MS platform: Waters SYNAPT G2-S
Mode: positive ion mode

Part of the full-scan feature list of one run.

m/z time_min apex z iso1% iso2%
166.086 1.47 1.8e4 - - -
343.161 1.47 1.7e4 - - -
182.081 1.47 1.7e4 - - -
366.119 1.47 1.2e4 - - -
244.119 1.47 1.0e4 - - -
160.042 1.47 7.8e3 - - -
292.118 1.47 7.6e3 - - -
192.102 1.48 4.3e4 - - -
180.088 1.48 2.2e4 - - -
253.155 1.48 2.0e4 - - -
255.134 1.48 1.7e4 - - -
210.113 1.48 1.1e4 - - -
297.145 1.50 1.9e6 1 13 1
220.118 1.50 1.5e5 - - -
202.108 1.50 4.9e4 - - -
184.097 1.50 2.9e4 - - -
242.100 1.50 2.6e4 - - -
227.103 1.50 1.8e4 - - -
189.087 1.50 1.4e4 - - -
243.134 1.50 8.4e3 - - -
279.134 1.52 5.8e4 1 14 -
287.160 1.52 1.9e4 - - -
116.071 1.52 1.1e4 - - -
198.113 1.53 8.7e3 - - -
325.140 1.55 1.4e5 - - -
280.165 1.55 3.3e4 - - -
330.082 1.55 1.7e4 - - -
129.055 1.55 1.3e4 - - -
154.050 1.55 1.3e4 - - -
132.066 1.55 1.2e4 - - -
206.045 1.57 6.7e5 1 8 -
311.161 1.57 2.8e5 - - -
178.050 1.57 1.5e5 - - -
188.035 1.57 9.3e4 - - -
160.040 1.57 6.4e4 - - -
132.045 1.57 1.1e4 - - -
226.108 1.59 4.3e4 - - -
247.129 1.59 2.6e4 - - -
201.124 1.59 1.5e4 - - -
299.161 1.59 9.2e3 - - -
626.314 1.59 8.5e3 - - -
298.097 1.60 4.5e4 - - -
136.062 1.60 3.0e4 - - -
232.155 1.60 1.7e4 - - -
269.150 1.60 7.9e3 1 17 -
304.176 1.62 3.1e4 - - -
229.155 1.62 2.2e4 1 11 -
186.059 1.62 2.0e4 - - -
204.069 1.62 2.0e4 - - -
304.150 1.62 1.9e4 - - -
198.124 1.62 1.5e4 - - -
240.124 1.62 1.5e4 - - -
190.087 1.62 1.5e4 - - -
382.150 1.62 1.2e4 1 23 -
116.071 1.62 1.1e4 - - -
236.092 1.62 8.0e3 - - -
188.071 1.65 3.7e4 - - -
146.060 1.65 1.6e4 - - -
190.050 1.67 1.9e5 - - -
172.040 1.67 3.2e4 - - -
150.055 1.67 1.8e4 - - -
305.159 1.67 1.7e4 - - -
283.175 1.67 1.1e4 - - -
156.102 1.67 8.1e3 - - -
209.129 1.68 2.1e4 - - -
426.199 1.68 1.4e4 - - -
235.108 1.68 9.6e3 - - -
447.092 1.70 8.6e3 - - -
210.113 1.72 1.5e4 - - -
145.087 1.72 1.3e4 - - -
271.060 1.72 1.0e4 - - -
585.289 1.72 9.6e3 - - -
338.088 1.73 1.0e6 1 13 2
162.056 1.73 3.9e5 1 7 -
295.129 1.73 4.3e4 - - -
166.087 1.73 2.1e4 - - -
154.086 1.73 1.1e4 - - -
346.223 1.75 1.4e4 - - -
146.061 1.77 7.9e3 - - -
147.044 1.80 2.6e4 - - -
208.097 1.80 1.1e4 - - -
179.071 1.80 9.6e3 - - -
197.129 1.80 9.5e3 - - -
377.146 1.82 1.8e5 1 16 -
144.082 1.82 3.7e4 1 11 -
239.140 1.82 3.7e4 - - -
411.163 1.82 2.1e4 1 19 -
134.097 1.82 2.1e4 - - -
217.097 1.82 1.4e4 1 12 -
209.118 1.82 1.1e4 1 12 -
263.103 1.84 1.5e4 - - -
203.082 1.84 1.3e4 - - -
245.092 1.84 1.1e4 1 13 -
251.091 1.84 1.1e4 - - -
168.114 1.84 9.9e3 - - -
134.060 1.84 9.6e3 - - -
271.060 1.84 8.5e3 1 22 -
157.076 1.85 1.4e4 1 20 -
175.087 1.85 8.5e3 - - -
130.066 1.85 8.2e3 - - -
285.085 1.85 8.0e3 - - -
164.071 1.87 3.7e4 - - -
565.155 1.87 8.9e3 1 33 -
366.155 1.89 5.5e5 - - -
190.123 1.89 7.6e4 - - -
118.066 1.89 4.4e4 - - -
263.139 1.89 3.5e4 1 16 2
105.034 1.89 2.0e4 - - -
174.092 1.89 1.2e4 - - -
311.122 1.89 8.1e3 - - -
409.184 1.89 7.9e3 - - -
433.104 1.92 1.3e4 - - -
116.071 1.92 1.3e4 - - -
177.055 1.92 1.1e4 - - -
447.092 1.92 8.5e3 - - -
255.066 1.93 3.9e5 - - -
279.134 1.93 6.8e4 - - -
319.127 1.93 5.8e4 - - -
175.123 1.93 4.5e4 - - -
237.124 1.93 3.9e4 - - -
251.139 1.93 2.7e4 - - -
226.144 1.93 2.5e4 - - -
219.113 1.93 1.7e4 - - -
192.102 1.93 1.7e4 - - -
191.119 1.93 1.4e4 - - -
303.153 1.93 1.3e4 - - -
134.097 1.93 1.2e4 - - -
261.124 1.93 7.7e3 - - -
285.076 1.95 9.9e4 1 14 -
461.108 1.95 7.2e4 1 20 -
350.102 1.97 4.6e4 1 14 -
453.144 1.97 3.0e4 - - -
519.115 1.97 2.4e4 1 23 -
275.070 1.97 2.1e4 - - -
197.118 1.99 1.0e4 - - -
162.055 2.00 1.6e4 - - -
285.125 2.00 1.2e4 1 11 -
226.144 2.02 5.3e4 1 12 -
428.189 2.02 4.9e4 1 16 -
493.282 2.02 2.5e4 1 28 -
444.161 2.02 1.1e4 1 21 -
180.139 2.02 7.9e3 - - -
109.102 2.02 7.7e3 - - -
234.149 2.04 3.0e4 1 15 -
251.140 2.05 1.3e4 - - -
172.097 2.07 2.5e4 - - -
295.079 2.07 2.4e4 - - -
146.061 2.09 4.5e4 - - -
257.081 2.11 9.4e4 1 13 -
433.113 2.11 4.2e4 1 20 -
180.102 2.12 3.7e4 - - -
208.097 2.12 1.6e4 - - -
225.110 2.12 1.0e4 - - -
248.090 2.12 9.6e3 - - -
182.129 2.19 1.5e4 - - -
431.098 2.20 3.8e4 - - -
255.066 2.20 3.0e4 1 15 -
297.145 2.22 2.0e4 1 15 -
319.127 2.22 1.8e4 - - -
238.105 2.22 1.4e4 1 13 -
216.123 2.22 1.3e4 1 16 -
438.239 2.25 8.7e3 - - -
206.079 2.29 1.6e4 - - -
109.065 2.29 8.9e3 - - -
357.152 2.31 8.3e3 - - -
130.066 2.32 1.6e5 1 8 -
233.093 2.32 3.1e4 - - -
270.080 2.34 4.6e4 - - -
190.123 2.34 2.8e4 - - -
257.081 2.36 1.7e5 1 13 -
182.129 2.36 4.0e4 - - -
455.096 2.36 1.5e4 - - -
433.113 2.36 8.9e3 - - -
208.095 2.41 4.0e4 - - -
186.113 2.41 1.6e4 - - -
226.144 2.41 1.6e4 - - -
447.093 2.45 3.3e5 1 19 -
271.060 2.45 2.6e5 1 12 -
433.113 2.45 1.6e4 - - -
503.119 2.49 6.8e4 - - -
255.066 2.49 3.1e4 - - -
344.207 2.51 1.5e4 - - -
371.176 2.54 1.7e5 - - -
316.212 2.54 9.8e3 - - -
196.095 2.54 8.0e3 - - -
273.076 2.56 4.9e4 1 15 -
252.121 2.56 1.9e4 - - -
449.108 2.56 1.7e4 1 23 -
230.139 2.56 1.4e4 - - -
255.066 2.59 1.1e5 1 13 1
335.023 2.59 2.2e4 1 16 6
316.212 2.63 2.0e4 1 21 -
206.082 2.66 8.2e3 - - -
271.061 2.68 5.2e4 1 14 -
239.140 2.68 1.7e4 - - -
202.123 2.68 1.6e4 - - -
134.097 2.68 1.1e4 - - -
305.111 2.68 7.7e3 - - -
264.121 2.68 7.6e3 1 19 -
220.064 2.76 7.0e4 1 8 4
